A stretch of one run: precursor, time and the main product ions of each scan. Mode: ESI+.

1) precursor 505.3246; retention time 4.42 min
mass/charge	RA (%)
139.079	5
174.125	6
244.115	4
252.938	5
260.940	5
298.106	6
315.095	10
426.290	6
503.363	5
505.332	100

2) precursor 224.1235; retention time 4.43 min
mass/charge	RA (%)
90.107	41
101.959	36
107.048	100
108.059	48
116.970	35
157.973	55
166.979	44
169.043	37
191.001	47
196.009	41

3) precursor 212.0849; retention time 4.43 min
mass/charge	RA (%)
133.036	41
135.093	35
143.070	32
160.047	39
165.069	100
171.062	44
177.059	72
190.064	82
192.082	83
193.086	40

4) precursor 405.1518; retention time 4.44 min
mass/charge	RA (%)
179.072	38
180.082	55
202.106	24
207.089	100
208.094	34
241.132	25
254.057	29
258.105	25
259.100	25
297.117	30

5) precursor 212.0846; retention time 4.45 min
mass/charge	RA (%)
92.093	51
140.975	47
141.028	51
142.053	52
151.051	59
165.068	96
175.061	48
181.076	51
190.064	96
192.078	100

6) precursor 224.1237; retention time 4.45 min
mass/charge	RA (%)
101.950	23
104.957	21
107.049	100
116.928	11
123.061	22
130.949	20
145.053	18
149.023	13
156.972	28
209.124	25

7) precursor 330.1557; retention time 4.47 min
mass/charge	RA (%)
143.900	16
165.068	24
165.089	16
166.075	100
167.084	18
168.051	16
201.052	36
203.049	35
261.915	16
288.159	16

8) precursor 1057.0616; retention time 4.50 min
mass/charge	RA (%)
136.074	100
141.046	55
250.167	52
299.124	52
607.983	53
867.417	48
898.728	52
921.938	55
943.984	95
944.068	52

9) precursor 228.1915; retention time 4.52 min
mass/charge	RA (%)
60.067	52
109.103	51
113.113	56
158.095	100
158.915	51
170.098	51
185.067	63
186.092	51
187.097	60
187.147	58

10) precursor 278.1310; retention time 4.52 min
mass/charge	RA (%)
73.992	18
97.085	20
107.043	18
127.085	19
134.093	34
135.115	23
152.146	52
177.137	100
178.138	18
217.953	21

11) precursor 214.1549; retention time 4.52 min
mass/charge	RA (%)
144.081	24
156.083	79
158.092	32
170.099	50
171.105	100
178.078	24
183.101	26
184.051	26
184.106	46
186.084	25

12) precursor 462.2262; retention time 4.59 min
mass/charge	RA (%)
110.050	42
123.056	49
138.997	41
147.056	41
173.070	73
190.188	40
201.098	52
212.073	39
250.145	44
328.181	100

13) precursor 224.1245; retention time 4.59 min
mass/charge	RA (%)
107.049	100
110.069	39
114.094	39
115.005	46
182.980	42
191.006	61
191.045	40
192.001	39
208.038	65
209.014	44

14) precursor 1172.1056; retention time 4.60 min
mass/charge	RA (%)
98.919	14
251.123	100
618.943	14
693.481	16
813.150	14
835.160	16
882.023	19
943.983	28
944.022	26
945.021	15

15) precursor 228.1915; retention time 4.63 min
mass/charge	RA (%)
58.008	71
95.083	50
96.091	78
111.042	53
122.018	53
130.073	51
171.104	100
179.916	55
185.019	61
212.131	55

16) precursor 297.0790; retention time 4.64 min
mass/charge	RA (%)
109.046	16
211.066	15
236.059	11
239.059	18
259.070	25
263.045	12
264.049	69
265.052	14
279.072	100
280.075	31

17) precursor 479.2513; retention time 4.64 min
mass/charge	RA (%)
182.983	10
250.176	100
251.123	26
251.180	18
252.133	17
252.188	8
263.011	9
267.150	10
286.122	8
417.964	8

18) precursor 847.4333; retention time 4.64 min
mass/charge	RA (%)
107.078	31
123.074	33
153.091	60
163.107	37
191.104	31
250.173	30
755.399	40
807.994	27
815.417	100
816.414	79

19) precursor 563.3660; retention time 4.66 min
mass/charge	RA (%)
65.029	87
97.853	90
196.140	84
266.701	92
272.733	90
409.346	85
419.064	95
428.022	90
461.188	100
559.943	85

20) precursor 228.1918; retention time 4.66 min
mass/charge	RA (%)
95.085	41
109.101	35
123.118	36
125.098	39
138.965	32
159.091	32
165.063	31
170.966	44
171.099	100
187.104	30

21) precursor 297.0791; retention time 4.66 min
mass/charge	RA (%)
159.038	21
210.078	16
211.068	18
216.042	13
236.051	33
239.057	17
264.048	69
279.074	100
280.076	17
281.077	16

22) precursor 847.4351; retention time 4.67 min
mass/charge	RA (%)
153.092	35
163.113	39
311.089	50
311.118	33
323.096	38
756.424	42
808.011	47
815.412	100
816.409	50
847.444	36

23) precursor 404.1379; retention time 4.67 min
mass/charge	RA (%)
62.006	26
75.952	26
105.035	28
128.060	25
129.065	26
131.084	25
160.112	100
227.029	76
250.182	31
321.833	29

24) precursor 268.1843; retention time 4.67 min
mass/charge	RA (%)
158.993	71
168.077	76
182.883	87
194.094	71
195.094	72
197.102	100
198.116	87
212.015	76
225.128	82
225.155	87

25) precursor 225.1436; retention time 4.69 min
mass/charge	RA (%)
107.089	22
108.057	24
123.085	24
149.097	21
170.093	36
171.101	100
173.120	23
177.083	32
209.121	22
210.122	55

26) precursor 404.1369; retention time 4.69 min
mass/charge	RA (%)
145.046	89
147.081	88
196.078	89
207.016	86
207.071	94
211.071	80
238.121	100
290.051	81
302.892	83
338.083	84

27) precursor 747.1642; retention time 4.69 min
mass/charge	RA (%)
161.144	20
169.160	17
233.994	19
283.107	18
295.192	21
357.761	20
385.079	100
469.057	18
496.088	19
691.045	19

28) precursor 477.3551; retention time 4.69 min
mass/charge	RA (%)
60.050	14
211.236	13
223.953	12
250.177	100
251.187	16
264.090	11
302.847	14
304.143	12
353.056	12
419.061	12

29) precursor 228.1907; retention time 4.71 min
mass/charge	RA (%)
90.113	20
109.063	16
122.076	19
128.061	16
131.070	16
171.105	100
172.103	17
184.124	30
185.095	15
226.145	17

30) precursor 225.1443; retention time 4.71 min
mass/charge	RA (%)
109.064	46
111.082	55
149.098	61
153.054	40
154.065	41
168.075	54
171.103	42
177.086	92
195.103	100
210.125	77

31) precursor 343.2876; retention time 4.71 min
mass/charge	RA (%)
122.102	31
160.112	29
187.101	28
189.097	33
220.937	40
240.234	100
241.238	48
244.924	35
279.102	35
304.230	30

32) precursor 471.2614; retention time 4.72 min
mass/charge	RA (%)
74.908	20
137.124	18
180.044	18
247.128	94
248.136	23
250.177	100
284.119	18
303.165	17
363.116	18
381.075	18

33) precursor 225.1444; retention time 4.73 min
mass/charge	RA (%)
107.050	51
121.060	21
149.095	19
164.119	26
171.103	44
177.090	53
193.889	27
195.099	51
210.125	44
225.147	100

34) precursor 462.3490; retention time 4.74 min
mass/charge	RA (%)
128.108	24
161.124	22
219.173	100
230.204	22
250.173	32
266.174	29
267.178	22
362.275	40
395.476	24
462.350	74

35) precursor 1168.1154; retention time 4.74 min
mass/charge	RA (%)
132.977	49
133.009	50
247.129	100
251.127	69
400.846	51
437.167	40
469.795	46
741.142	44
931.878	45
998.584	46

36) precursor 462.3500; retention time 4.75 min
mass/charge	RA (%)
199.106	31
210.135	38
219.173	100
220.168	57
266.173	59
303.908	39
306.204	41
323.248	35
362.265	76
462.355	52

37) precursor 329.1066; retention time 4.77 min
mass/charge	RA (%)
113.932	33
208.074	79
209.083	37
224.072	49
225.071	70
252.064	80
264.971	32
268.097	61
269.103	43
284.093	100

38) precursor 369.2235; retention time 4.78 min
mass/charge	RA (%)
50.017	11
128.052	10
152.063	20
153.069	17
165.069	43
166.078	23
167.085	100
168.090	13
190.083	9
190.797	10

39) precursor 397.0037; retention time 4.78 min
mass/charge	RA (%)
125.016	100
126.018	21
127.014	28
158.968	11
199.106	12
219.959	13
225.051	12
226.118	14
299.210	13
325.184	11

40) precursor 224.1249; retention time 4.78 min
mass/charge	RA (%)
107.050	100
114.053	31
138.955	41
166.928	35
168.077	22
174.984	32
184.967	25
189.036	35
210.125	25
212.964	32

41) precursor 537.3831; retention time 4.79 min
mass/charge	RA (%)
134.991	98
202.113	92
214.095	92
222.992	82
241.068	100
291.925	82
431.919	84
448.522	82
503.256	92
510.246	94

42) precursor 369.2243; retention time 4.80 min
mass/charge	RA (%)
129.985	9
141.072	12
152.060	17
165.074	17
167.084	100
169.061	10
199.025	10
202.100	9
284.193	12
324.864	11

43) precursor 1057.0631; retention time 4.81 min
mass/charge	RA (%)
136.073	100
294.919	42
301.214	40
322.247	44
554.053	54
729.226	47
818.579	45
855.070	40
943.977	50
944.075	45

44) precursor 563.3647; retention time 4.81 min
mass/charge	RA (%)
107.970	29
177.134	32
191.039	26
209.138	40
210.144	27
398.180	28
508.220	29
561.349	47
561.405	27
563.370	100

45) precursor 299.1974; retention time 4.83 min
mass/charge	RA (%)
91.053	50
107.050	43
129.070	53
135.085	100
144.938	43
159.084	44
185.124	45
216.118	44
259.165	45
286.220	50

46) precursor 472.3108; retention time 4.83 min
mass/charge	RA (%)
96.079	38
123.067	39
161.119	46
248.059	35
314.061	39
332.990	38
435.284	34
436.299	100
437.309	47
454.300	56

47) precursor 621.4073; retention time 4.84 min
mass/charge	RA (%)
143.089	75
211.960	75
235.049	71
259.072	89
330.083	82
374.333	73
377.123	71
433.965	100
480.707	79
552.719	79

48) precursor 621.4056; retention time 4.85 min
mass/charge	RA (%)
186.122	100
287.977	68
382.962	93
395.219	86
445.267	80
451.271	77
522.044	93
545.797	79
590.111	87
614.924	77

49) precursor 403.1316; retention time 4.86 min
mass/charge	RA (%)
95.087	18
109.104	20
163.070	25
203.063	37
211.068	20
258.054	19
323.231	18
353.068	20
373.093	100
374.094	25

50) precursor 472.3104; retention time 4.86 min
mass/charge	RA (%)
96.077	34
97.036	23
203.146	32
270.226	24
278.860	24
355.041	24
436.298	100
437.297	57
454.311	65
455.318	42

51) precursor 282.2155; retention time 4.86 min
mass/charge	RA (%)
65.012	59
71.038	57
110.921	50
123.988	59
155.090	54
177.941	56
179.153	50
195.102	59
196.108	100
197.115	83

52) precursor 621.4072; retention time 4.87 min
mass/charge	RA (%)
133.931	62
134.942	60
246.072	64
356.829	61
381.861	64
389.259	100
437.413	70
486.300	80
567.922	71
580.624	61

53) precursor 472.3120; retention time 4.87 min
mass/charge	RA (%)
131.081	19
203.138	23
230.184	27
245.127	15
271.881	15
325.970	15
436.300	100
437.301	44
454.306	67
455.315	27

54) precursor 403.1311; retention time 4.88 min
mass/charge	RA (%)
127.005	35
146.052	32
183.040	38
201.047	61
203.063	76
203.103	35
237.119	38
297.183	33
351.853	32
373.091	100

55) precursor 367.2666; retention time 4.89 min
mass/charge	RA (%)
122.096	46
128.097	51
145.045	59
184.167	89
193.119	54
196.112	100
197.059	53
202.110	71
277.098	54
296.068	52

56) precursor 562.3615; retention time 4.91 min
mass/charge	RA (%)
107.091	24
123.116	74
219.172	79
226.876	25
347.186	25
362.272	100
363.249	24
363.277	39
378.933	28
479.730	24

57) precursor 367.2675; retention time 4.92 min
mass/charge	RA (%)
77.926	26
98.093	41
110.092	55
117.061	25
170.156	36
174.940	25
184.170	100
185.173	30
196.111	58
207.053	26

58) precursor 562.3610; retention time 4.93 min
mass/charge	RA (%)
90.975	37
219.178	45
234.872	28
269.951	32
332.274	32
361.869	40
362.272	100
377.934	29
404.844	31
411.948	28

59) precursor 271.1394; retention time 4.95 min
mass/charge	RA (%)
58.993	38
91.055	44
117.070	37
147.117	38
153.954	45
159.020	100
184.113	46
184.816	47
207.911	42
236.118	45

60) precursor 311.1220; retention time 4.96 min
mass/charge	RA (%)
158.091	58
159.017	100
162.907	45
171.117	57
186.125	65
186.940	49
203.086	46
209.112	48
271.038	47
295.158	45

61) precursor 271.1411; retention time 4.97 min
mass/charge	RA (%)
95.048	32
109.096	31
138.957	28
146.859	28
159.018	100
165.074	36
180.164	33
186.095	31
198.138	30
201.153	31

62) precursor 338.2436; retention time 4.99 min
mass/charge	RA (%)
124.030	41
133.080	43
134.014	45
135.000	45
149.039	91
166.071	47
208.118	74
278.193	77
280.184	41
320.236	100

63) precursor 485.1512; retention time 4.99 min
mass/charge	RA (%)
148.989	33
165.070	65
177.063	36
192.079	100
193.083	48
219.089	58
233.106	66
235.012	37
369.236	49
374.809	32

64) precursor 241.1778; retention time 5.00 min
mass/charge	RA (%)
152.062	40
179.028	34
180.921	30
194.088	31
209.034	46
209.062	100
210.112	34
212.128	32
228.874	43
239.051	34

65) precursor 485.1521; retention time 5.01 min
mass/charge	RA (%)
165.072	73
191.072	45
192.081	100
210.093	45
219.092	96
220.097	34
232.097	44
233.106	70
234.114	41
297.090	49

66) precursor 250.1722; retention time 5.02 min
mass/charge	RA (%)
106.063	100
107.068	21
116.926	25
120.080	24
134.095	21
156.890	23
177.179	28
224.141	26
248.150	32
248.238	34

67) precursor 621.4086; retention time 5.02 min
mass/charge	RA (%)
168.935	37
329.245	37
362.907	40
365.197	43
368.797	40
414.785	54
445.492	41
526.587	42
619.401	100
621.410	60

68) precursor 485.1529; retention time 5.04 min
mass/charge	RA (%)
148.152	39
177.057	48
192.075	99
210.091	63
219.087	45
220.098	70
232.100	45
233.106	100
242.074	41
269.079	45

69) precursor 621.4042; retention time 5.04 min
mass/charge	RA (%)
167.098	38
307.154	40
314.153	33
315.103	42
348.156	37
488.753	42
511.673	34
520.413	48
559.346	34
619.415	100

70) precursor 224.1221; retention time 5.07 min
mass/charge	RA (%)
101.944	43
104.960	43
107.047	100
116.000	43
122.061	48
153.949	51
165.048	45
174.985	56
176.074	46
180.079	55

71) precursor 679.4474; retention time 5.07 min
mass/charge	RA (%)
251.160	77
356.010	100
376.242	92
399.174	77
417.884	98
428.068	81
435.384	81
446.169	83
587.112	85
677.768	89

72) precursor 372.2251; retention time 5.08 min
mass/charge	RA (%)
178.080	95
192.086	58
207.071	56
208.083	52
256.123	53
294.130	51
329.090	51
331.215	66
357.193	50
372.228	100

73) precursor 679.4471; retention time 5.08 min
mass/charge	RA (%)
215.127	6
374.225	5
397.855	5
481.454	7
492.323	9
513.800	6
548.949	7
575.413	6
599.786	7
679.455	100

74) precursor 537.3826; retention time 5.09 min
mass/charge	RA (%)
128.948	74
247.934	84
309.093	77
369.210	100
372.046	92
399.166	84
411.209	84
462.459	92
465.267	87
502.841	82

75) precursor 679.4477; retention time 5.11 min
mass/charge	RA (%)
213.109	84
273.156	63
332.195	67
444.690	55
505.165	58
549.677	75
549.961	58
556.281	62
572.904	79
660.622	100

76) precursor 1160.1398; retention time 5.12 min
mass/charge	RA (%)
237.107	10
239.073	10
239.162	100
240.157	9
261.178	9
374.441	10
523.281	9
810.241	9
949.832	16
1158.491	12

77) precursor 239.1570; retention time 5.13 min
mass/charge	RA (%)
111.080	65
129.072	56
156.083	57
170.089	99
171.104	100
173.057	57
177.800	61
184.118	97
194.094	61
224.147	60

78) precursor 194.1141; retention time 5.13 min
mass/charge	RA (%)
121.027	13
122.096	14
134.060	100
134.106	13
135.059	25
149.128	13
150.055	65
151.062	48
161.933	14
166.085	15

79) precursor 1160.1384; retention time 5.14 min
mass/charge	RA (%)
237.110	17
239.084	27
239.163	100
240.169	32
242.151	18
675.241	15
730.672	15
873.637	15
943.708	17
943.994	21

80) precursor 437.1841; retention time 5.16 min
mass/charge	RA (%)
64.904	91
174.096	100
214.016	77
237.083	66
259.877	84
266.893	68
268.991	70
307.859	71
332.119	68
375.208	68

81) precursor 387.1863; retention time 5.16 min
mass/charge	RA (%)
102.096	48
112.957	44
145.103	50
147.114	44
175.017	100
185.046	47
241.931	41
254.114	42
275.074	56
297.900	53

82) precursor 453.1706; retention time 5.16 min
mass/charge	RA (%)
149.084	40
165.079	40
178.063	49
206.079	81
207.091	100
208.096	65
241.093	41
281.074	41
332.870	41
365.140	43

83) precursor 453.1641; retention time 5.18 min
mass/charge	RA (%)
143.034	27
152.061	32
180.078	72
192.081	34
194.066	31
195.224	31
207.088	100
208.096	55
275.995	38
298.216	27

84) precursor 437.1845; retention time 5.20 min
mass/charge	RA (%)
158.923	9
185.103	9
192.901	8
225.992	9
268.866	8
295.326	10
303.115	9
331.212	8
369.902	9
437.189	100

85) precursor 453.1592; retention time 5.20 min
mass/charge	RA (%)
158.908	25
174.062	27
178.061	26
192.072	35
193.086	25
206.091	27
207.089	100
208.089	65
341.231	24
370.139	26

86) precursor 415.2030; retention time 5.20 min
mass/charge	RA (%)
56.086	8
73.907	8
92.058	7
103.045	8
107.084	11
107.848	8
108.091	7
115.052	7
119.086	100
120.086	12

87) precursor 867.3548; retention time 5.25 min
mass/charge	RA (%)
259.056	6
263.076	7
438.208	6
452.650	6
453.166	100
454.173	44
454.460	9
455.163	11
457.176	7
459.191	6

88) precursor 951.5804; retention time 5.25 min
mass/charge	RA (%)
262.298	7
288.924	6
317.885	9
405.237	9
435.878	8
437.191	100
437.284	7
438.194	24
439.203	11
538.389	6

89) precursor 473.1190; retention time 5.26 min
mass/charge	RA (%)
131.008	30
161.104	30
284.103	30
293.679	34
294.074	30
429.056	44
429.075	35
430.063	33
431.067	100
433.083	87

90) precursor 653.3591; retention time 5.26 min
mass/charge	RA (%)
98.973	16
214.897	23
315.194	16
349.103	16
360.251	17
389.805	16
437.190	100
438.146	17
484.358	18
560.029	21

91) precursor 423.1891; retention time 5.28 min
mass/charge	RA (%)
133.099	88
192.081	63
227.176	68
308.229	65
319.982	98
329.855	74
331.249	81
360.232	93
396.082	68
402.669	100

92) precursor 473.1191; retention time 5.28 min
mass/charge	RA (%)
151.071	65
167.118	62
209.766	70
294.075	94
304.060	56
350.212	55
364.886	56
429.065	100
430.068	55
431.075	95

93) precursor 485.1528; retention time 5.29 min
mass/charge	RA (%)
165.069	42
178.076	71
190.063	41
191.070	49
192.077	62
193.088	100
194.095	59
206.082	36
269.086	43
297.094	36

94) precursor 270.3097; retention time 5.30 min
mass/charge	RA (%)
106.875	100
108.080	82
123.040	96
155.949	98
158.181	90
159.194	82
177.129	90
184.099	82
207.971	82
229.115	82

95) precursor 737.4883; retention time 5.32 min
mass/charge	RA (%)
174.096	72
280.968	70
299.865	72
423.165	67
437.203	82
483.925	100
487.337	67
531.996	67
620.643	78
735.453	67

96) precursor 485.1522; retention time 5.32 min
mass/charge	RA (%)
152.059	57
165.069	41
192.076	95
193.093	88
206.082	42
217.082	44
219.093	41
233.107	53
269.086	100
300.959	40

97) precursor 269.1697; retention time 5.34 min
mass/charge	RA (%)
107.083	69
109.101	89
123.119	49
135.084	71
137.095	63
149.132	75
151.150	72
153.123	47
195.139	100
198.088	50

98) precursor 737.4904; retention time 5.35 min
mass/charge	RA (%)
115.040	9
198.960	8
271.150	8
295.127	8
357.201	9
358.097	9
406.131	10
422.764	8
699.232	8
737.500	100

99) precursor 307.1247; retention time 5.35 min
mass/charge	RA (%)
91.051	26
95.081	20
101.947	25
103.952	17
121.095	17
122.039	22
137.058	100
159.956	27
165.094	20
203.109	19

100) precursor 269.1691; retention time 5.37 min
mass/charge	RA (%)
95.086	32
105.031	35
109.103	35
123.120	37
137.096	47
139.076	44
151.146	100
167.138	38
193.111	31
195.140	43

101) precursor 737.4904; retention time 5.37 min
mass/charge	RA (%)
188.001	82
211.060	98
249.041	82
291.141	82
360.009	96
413.108	100
426.858	94
476.783	96
504.382	100
535.246	89

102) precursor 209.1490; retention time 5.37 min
mass/charge	RA (%)
107.084	30
121.101	28
134.063	29
134.109	28
141.075	34
160.912	32
179.108	39
193.121	37
194.126	46
209.151	100

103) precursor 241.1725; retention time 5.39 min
mass/charge	RA (%)
123.041	23
144.081	27
155.974	29
157.090	25
159.074	29
159.886	31
171.104	100
173.928	24
184.108	26
209.141	23

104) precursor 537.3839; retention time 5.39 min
mass/charge	RA (%)
107.964	18
136.856	15
196.113	23
246.025	15
302.106	22
395.144	16
441.176	15
481.423	21
535.306	16
537.385	100

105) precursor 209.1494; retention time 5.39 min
mass/charge	RA (%)
119.090	48
121.103	53
132.079	48
137.052	52
149.055	48
161.091	51
166.198	48
179.105	100
194.141	46
195.140	47

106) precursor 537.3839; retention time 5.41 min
mass/charge	RA (%)
131.047	72
138.123	79
191.992	72
209.953	100
284.186	67
309.183	69
313.175	67
335.132	75
344.111	77
391.205	89

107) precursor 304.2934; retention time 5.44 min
mass/charge	RA (%)
91.053	47
109.960	18
202.944	16
212.236	100
213.235	25
214.068	23
224.901	17
269.931	18
297.117	17
304.290	26

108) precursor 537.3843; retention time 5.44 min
mass/charge	RA (%)
152.904	18
191.039	17
205.926	24
319.199	17
368.334	20
369.186	22
371.960	18
388.873	17
450.847	18
537.390	100

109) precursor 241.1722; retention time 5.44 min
mass/charge	RA (%)
104.959	100
123.083	39
135.111	40
140.952	34
159.063	29
169.053	46
172.110	88
184.099	36
194.086	43
214.124	45

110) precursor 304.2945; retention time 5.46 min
mass/charge	RA (%)
91.053	64
92.066	26
112.915	24
164.124	24
173.961	24
200.868	27
204.911	25
212.236	100
278.102	25
297.045	29

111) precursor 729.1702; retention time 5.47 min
mass/charge	RA (%)
55.934	33
111.094	41
133.087	43
153.100	59
266.022	34
299.844	36
420.132	85
421.139	100
499.076	33
729.175	39

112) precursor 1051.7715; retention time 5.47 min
mass/charge	RA (%)
129.056	12
264.058	12
437.187	22
510.178	13
537.394	100
538.396	51
539.391	12
633.205	11
800.434	14
882.618	11

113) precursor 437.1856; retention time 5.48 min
mass/charge	RA (%)
119.077	25
134.062	24
135.075	30
207.036	32
231.925	26
270.854	26
303.121	25
338.247	32
358.744	26
437.192	100

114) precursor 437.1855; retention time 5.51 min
mass/charge	RA (%)
108.086	45
133.061	42
135.076	27
145.103	31
151.076	35
277.048	43
303.110	38
303.145	28
351.916	28
437.191	100

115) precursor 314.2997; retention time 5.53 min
mass/charge	RA (%)
115.067	46
123.078	62
146.120	100
189.051	44
194.910	48
212.079	52
282.123	44
295.141	45
296.209	64
312.190	46

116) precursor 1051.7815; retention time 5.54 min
mass/charge	RA (%)
323.164	19
323.220	11
433.177	10
524.010	11
529.991	14
537.394	100
538.395	32
539.395	12
841.897	12
1007.390	12

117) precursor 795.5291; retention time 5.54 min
mass/charge	RA (%)
335.136	60
347.220	85
454.116	62
462.159	57
475.289	74
535.858	57
537.385	58
717.993	69
721.656	60
754.203	100

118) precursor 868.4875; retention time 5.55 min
mass/charge	RA (%)
214.955	3
356.107	3
409.693	3
452.087	3
525.871	4
537.394	100
538.396	34
538.737	3
539.392	15
540.409	3

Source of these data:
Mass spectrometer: maXis
Run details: dose: 10 µM; extract: methanol; run type: standard
Title: NIH Pharmacologically Active Library
